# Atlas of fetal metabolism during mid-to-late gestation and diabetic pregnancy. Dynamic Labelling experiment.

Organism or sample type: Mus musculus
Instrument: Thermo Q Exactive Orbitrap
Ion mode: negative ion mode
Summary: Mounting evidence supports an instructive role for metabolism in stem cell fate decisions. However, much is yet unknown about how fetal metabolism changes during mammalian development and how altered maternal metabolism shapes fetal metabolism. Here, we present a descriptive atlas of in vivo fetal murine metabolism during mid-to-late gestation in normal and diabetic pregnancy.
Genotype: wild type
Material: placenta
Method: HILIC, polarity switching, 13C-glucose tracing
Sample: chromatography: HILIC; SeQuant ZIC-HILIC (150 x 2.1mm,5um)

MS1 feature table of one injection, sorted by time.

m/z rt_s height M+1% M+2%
252.087 197 3.3e4 - -
248.034 197 3.2e4 - -
248.113 197 2.5e4 - -
223.075 197 2.5e4 - -
417.179 197 2.4e4 - -
134.893 197 2.3e4 - -
222.076 197 2.1e4 - -
225.087 197 2.0e4 - -
330.918 197 1.5e4 - -
234.921 197 1.3e4 - -
273.883 197 9.0e3 - -
423.089 200 6.2e4 - -
167.052 200 3.1e4 - -
181.086 200 2.0e4 - -
251.078 200 1.6e4 - -
282.098 200 1.4e4 - -
310.115 200 1.3e4 - -
186.040 200 1.3e4 - -
314.905 200 1.2e4 - -
223.133 200 1.0e4 - -
284.023 200 9.8e3 - -
128.940 204 1.3e5 - -
154.997 204 8.1e4 - -
196.064 204 7.3e4 - -
325.107 204 6.9e4 - -
130.938 204 4.2e4 - -
163.070 204 3.6e4 - -
136.006 204 3.1e4 - -
179.034 204 2.6e4 - -
312.907 204 2.5e4 - -
292.129 204 2.2e4 - -
224.067 204 1.7e4 - -
301.931 204 1.3e4 - -
318.876 204 1.2e4 - -
94.028 204 9.4e3 - -
160.060 207 1.6e5 - -
200.001 207 9.6e4 - -
90.017 207 4.7e4 - -
215.103 207 2.8e4 - -
163.017 207 2.6e4 - -
275.934 207 2.3e4 - -
302.065 207 2.2e4 - -
237.054 207 1.7e4 - -
254.080 207 1.7e4 - -
116.070 207 1.6e4 - -
204.033 207 1.5e4 - -
221.092 207 1.4e4 - -
314.135 207 1.1e4 - -
441.871 207 1.1e4 - -
227.128 207 8.6e3 - -
155.045 210 1.1e5 - -
322.076 210 1.0e5 - -
208.027 210 9.3e4 - -
132.011 210 9.1e4 - -
400.053 210 7.5e4 - -
215.066 210 6.2e4 - -
146.081 210 5.8e4 - -
171.076 210 3.8e4 - -
195.032 210 3.7e4 - -
214.035 210 3.4e4 - -
380.904 210 3.0e4 - -
399.057 210 2.1e4 - -
143.045 210 2.0e4 - -
218.113 210 2.0e4 - -
392.067 210 2.0e4 - -
219.087 210 1.8e4 - -
111.055 210 1.8e4 - -
257.077 210 1.5e4 - -
211.015 210 1.4e4 - -
135.049 210 1.4e4 - -
276.061 210 1.4e4 - -
133.050 210 1.2e4 - -
185.011 213 7.5e4 - -
240.084 213 7.1e4 - -
244.129 213 7.1e4 - -
429.190 213 3.1e4 - -
321.080 213 2.9e4 - -
309.112 213 2.5e4 - -
439.875 213 1.4e4 - -
437.213 213 1.4e4 - -
236.124 213 1.3e4 - -
200.092 213 1.1e4 - -
144.044 213 8.8e3 - -
202.071 217 6.3e4 - -
188.055 217 4.1e4 - -
119.049 217 3.4e4 - -
144.029 217 3.3e4 - -
165.054 217 3.2e4 - -
158.044 217 2.5e4 - -
407.146 217 1.6e4 - -
122.023 217 1.6e4 - -
262.066 217 1.5e4 - -
121.065 217 1.5e4 - -
462.190 217 1.2e4 - -
150.066 217 1.2e4 - -
198.953 220 1.7e5 - -
88.039 220 1.1e5 - -
180.040 220 7.6e4 - -
71.012 220 5.7e4 - -
440.871 220 3.2e4 - -
164.982 220 2.0e4 - -
114.055 220 1.8e4 - -
242.960 220 1.7e4 - -
271.227 220 1.2e4 - -
241.964 220 1.0e4 - -
161.008 223 1.4e5 - -
197.957 223 4.7e4 - -
302.927 223 2.3e4 - -
243.080 223 2.2e4 - -
273.076 223 1.7e4 - -
328.106 223 1.7e4 - -
298.970 223 1.6e4 - -
100.003 223 1.4e4 - -
235.075 223 1.2e4 - -
169.052 223 1.0e4 - -
356.028 226 7.6e4 - -
173.092 226 3.6e4 - -
175.060 226 1.7e4 - -
72.992 226 1.7e4 - -
147.065 226 1.4e4 - -
94.976 226 1.1e4 - -
85.998 226 1.0e4 - -
146.044 230 1.4e5 - -
79.956 230 1.3e5 - -
187.999 230 1.1e5 - -
193.081 230 5.0e4 - -
377.105 230 4.8e4 - -
144.065 230 4.2e4 - -
106.979 230 3.4e4 - -
149.001 230 2.9e4 - -
124.006 230 2.7e4 - -
125.899 230 2.6e4 - -
170.019 230 2.5e4 - -
149.055 230 1.7e4 - -
169.060 230 1.1e4 - -
84.950 233 2.1e5 - -
166.009 233 5.5e4 - -
210.043 233 3.0e4 - -
251.078 233 2.3e4 - -
603.118 233 1.1e4 - -
135.044 236 7.9e4 - -
163.039 236 6.7e4 - -
164.057 236 4.8e4 - -
216.087 236 3.3e4 - -
258.061 236 2.9e4 - -
206.081 236 2.6e4 - -
282.134 236 2.5e4 - -
176.001 236 2.1e4 - -
116.958 236 2.0e4 - -
297.916 236 1.9e4 - -
93.971 236 1.5e4 - -
344.145 236 1.4e4 - -
156.102 239 1.3e5 - -
470.007 239 5.3e4 - -
253.130 239 4.3e4 - -
206.012 239 3.1e4 - -
332.144 239 2.6e4 - -
185.056 239 2.4e4 - -
174.055 239 2.2e4 - -
224.022 243 1.4e5 - -
203.103 243 9.2e4 - -
326.124 243 9.1e4 25 -
199.037 243 5.1e4 - -
265.043 243 4.6e4 - -
74.023 243 4.5e4 - -
375.158 243 4.4e4 - -
351.131 243 4.4e4 - -
296.099 243 4.3e4 - -
200.055 243 3.8e4 - -
327.084 243 3.7e4 - -
454.149 243 3.7e4 - -
199.071 243 2.6e4 - -
190.017 243 2.4e4 - -
231.043 243 2.0e4 - -
239.070 243 1.8e4 - -
208.060 243 1.3e4 - -
408.140 246 1.2e5 - -
150.022 246 1.0e5 - -
338.036 246 7.4e4 - -
126.904 246 5.6e4 - -
425.012 246 5.0e4 - -
110.023 246 4.2e4 - -
208.027 246 3.4e4 - -
404.130 246 3.1e4 - -
306.057 246 3.0e4 - -
204.063 246 2.7e4 - -
413.167 246 2.6e4 - -
316.176 246 2.6e4 - -
269.066 246 2.4e4 - -
148.050 246 2.0e4 - -
503.227 246 2.0e4 - -
141.001 246 1.7e4 - -
225.076 246 1.7e4 - -
245.077 249 2.0e5 - -
279.038 249 1.5e5 - -
239.033 249 8.1e4 - -
341.078 249 7.6e4 - -
257.924 249 6.3e4 - -
123.001 249 4.8e4 - -
343.062 249 3.4e4 - -
281.054 249 2.9e4 - -
152.107 249 2.8e4 - -
215.128 249 2.7e4 - -
155.946 249 2.4e4 - -
223.108 249 1.8e4 - -
180.988 249 1.5e4 - -
194.002 252 1.6e5 - -
298.159 252 1.3e5 - -
377.141 252 1.3e5 - -
271.974 252 9.7e4 - -
348.951 252 8.6e4 - -
287.989 252 7.5e4 - -
248.149 252 7.0e4 - -
174.103 252 6.2e4 - -
253.086 252 5.6e4 - -
272.989 252 5.3e4 - -
392.030 252 5.3e4 - -
259.920 252 4.8e4 - -
281.035 252 4.7e4 - -
272.981 252 4.2e4 - -
335.901 252 3.9e4 - -
118.029 252 3.9e4 - -
84.008 252 3.8e4 - -
237.004 252 3.6e4 - -
328.154 252 3.4e4 - -
168.057 252 3.4e4 - -
396.864 252 3.0e4 - -
258.078 252 3.0e4 - -
289.985 252 2.8e4 - -
336.072 252 2.8e4 - -
464.163 252 2.7e4 - -
262.086 252 2.7e4 - -
199.953 252 2.6e4 - -
391.034 252 2.6e4 - -
145.013 252 2.2e4 - -
263.022 252 2.2e4 - -
300.039 252 1.9e4 - -
204.912 252 1.9e4 - -
471.008 252 1.8e4 - -
171.999 252 1.7e4 - -
242.175 252 1.7e4 - -
273.985 255 2.1e5 - -
115.019 255 2.0e5 - -
172.097 255 1.9e5 15 -
192.997 255 1.8e5 - -
350.108 255 1.5e5 - -
215.046 255 1.4e5 - -
336.897 255 1.1e5 26 12
71.012 255 9.4e4 - -
90.017 255 8.7e4 - -
291.995 255 6.8e4 - -
366.962 255 6.6e4 - -
198.112 255 6.6e4 - -
272.972 255 6.4e4 - -
114.023 255 5.0e4 - -
192.000 255 4.2e4 - -
196.007 255 4.0e4 - -
300.111 255 3.7e4 - -
330.941 255 3.1e4 - -
194.939 255 2.9e4 - -
328.924 255 2.6e4 - -
260.917 255 2.5e4 - -
208.097 255 2.3e4 - -
437.072 255 2.1e4 - -
233.923 255 2.0e4 - -
235.133 255 1.8e4 - -
210.080 255 1.8e4 - -
379.908 255 1.7e4 - -
380.861 255 1.7e4 - -
469.011 255 1.5e4 - -
331.266 255 1.4e4 - -
213.149 255 1.3e4 - -
89.019 258 2.0e5 - -
328.044 258 1.2e5 - -
359.124 258 6.5e4 - -
324.074 258 6.3e4 - -
217.034 258 5.6e4 - -
201.056 258 4.7e4 - -
235.081 258 4.5e4 - -
173.956 258 3.6e4 - -
346.056 258 3.3e4 - -
234.097 258 3.1e4 - -
133.030 258 2.9e4 - -
353.032 258 2.8e4 - -
279.906 258 2.6e4 - -
146.044 261 2.1e5 - -
157.012 261 2.0e5 - -
223.038 261 1.3e5 - -
208.933 261 9.8e4 - -
73.028 261 8.4e4 - -
346.118 261 8.2e4 - -
360.070 261 6.5e4 - -
162.022 261 5.1e4 - -
210.930 261 4.5e4 - -
172.060 261 3.9e4 - -
372.969 261 3.2e4 - -
136.027 261 3.0e4 - -
417.178 261 2.9e4 - -
305.215 261 2.5e4 - -
229.082 261 2.1e4 - -
406.901 261 1.9e4 - -
130.930 261 1.8e4 - -
246.056 264 1.2e5 - -
219.076 264 5.4e4 - -
174.076 264 5.0e4 - -
224.012 264 4.5e4 - -
375.021 264 3.6e4 - -
237.087 264 3.6e4 - -
166.044 264 3.0e4 - -
297.045 264 2.2e4 - -
159.029 264 1.9e4 - -
284.023 264 1.8e4 - -
253.118 264 1.7e4 - -
226.082 268 1.4e5 13 -
298.023 268 1.0e5 - -
196.064 268 6.6e4 - -
130.080 268 6.5e4 - -
312.908 268 1.8e4 - -
235.038 268 1.6e4 - -
229.092 268 1.3e4 - -
273.075 271 2.2e5 - -
251.031 271 1.0e5 - -
444.197 271 3.7e4 - -
173.983 271 3.1e4 - -
125.899 271 2.9e4 - -
356.171 271 1.2e4 - -
242.960 271 1.2e4 - -
119.034 274 1.3e5 - -
230.114 274 7.7e4 - -
106.979 274 3.2e4 - -
192.032 274 1.4e4 - -
184.071 277 2.0e5 - -
140.082 277 1.6e5 - -
202.107 277 9.2e4 - -
270.101 277 8.3e4 - -
144.044 277 6.3e4 - -
248.077 277 5.5e4 - -
207.076 277 5.3e4 - -
146.060 277 5.1e4 - -
415.182 277 2.5e4 - -
220.092 281 1.3e5 - -
178.053 281 8.5e4 - -
150.016 281 7.5e4 - -
160.096 281 6.4e4 - -
144.974 281 5.4e4 - -
218.066 281 5.0e4 - -
173.092 281 4.1e4 - -
207.043 281 3.1e4 - -
289.071 281 2.6e4 - -
134.893 281 2.2e4 - -
170.045 281 2.2e4 - -
134.864 281 1.7e4 - -
114.055 281 1.7e4 - -
237.091 281 1.6e4 - -
155.008 284 1.5e5 - -
322.113 284 1.5e5 15 -
176.055 284 8.5e4 - -
264.108 284 4.7e4 - -
158.117 284 4.5e4 - -
308.124 284 3.9e4 - -
136.006 284 3.2e4 - -
129.031 284 2.8e4 - -
152.047 284 2.5e4 - -
200.103 284 2.5e4 - -
187.107 284 2.3e4 - -
134.035 284 2.3e4 - -
202.071 284 1.9e4 - -
122.031 284 1.8e4 - -
265.119 284 1.7e4 - -
149.985 284 1.6e4 - -
194.117 284 1.1e4 - -
126.904 287 8.4e4 - -
215.103 287 8.4e4 - -
256.058 287 8.1e4 - -
231.097 287 4.5e4 - -
128.070 287 4.2e4 - -
154.061 287 3.3e4 - -
192.102 287 2.9e4 - -
182.048 287 2.8e4 - -
166.045 287 2.7e4 - -
201.087 287 2.6e4 - -
411.126 287 2.6e4 - -
211.108 287 2.4e4 - -
185.044 287 2.2e4 - -
224.091 287 1.9e4 - -
267.034 287 1.9e4 - -
96.959 287 1.7e4 - -
130.094 287 1.6e4 - -
239.059 287 1.6e4 - -
182.987 287 1.6e4 - -
133.990 287 1.5e4 - -
282.097 287 1.5e4 - -
253.216 287 1.4e4 - -
271.227 287 1.4e4 - -
153.091 287 1.4e4 - -
168.065 287 1.3e4 - -
163.112 287 1.3e4 - -
336.326 287 1.1e4 - -
88.039 290 1.5e5 - -
118.050 290 1.4e5 - -
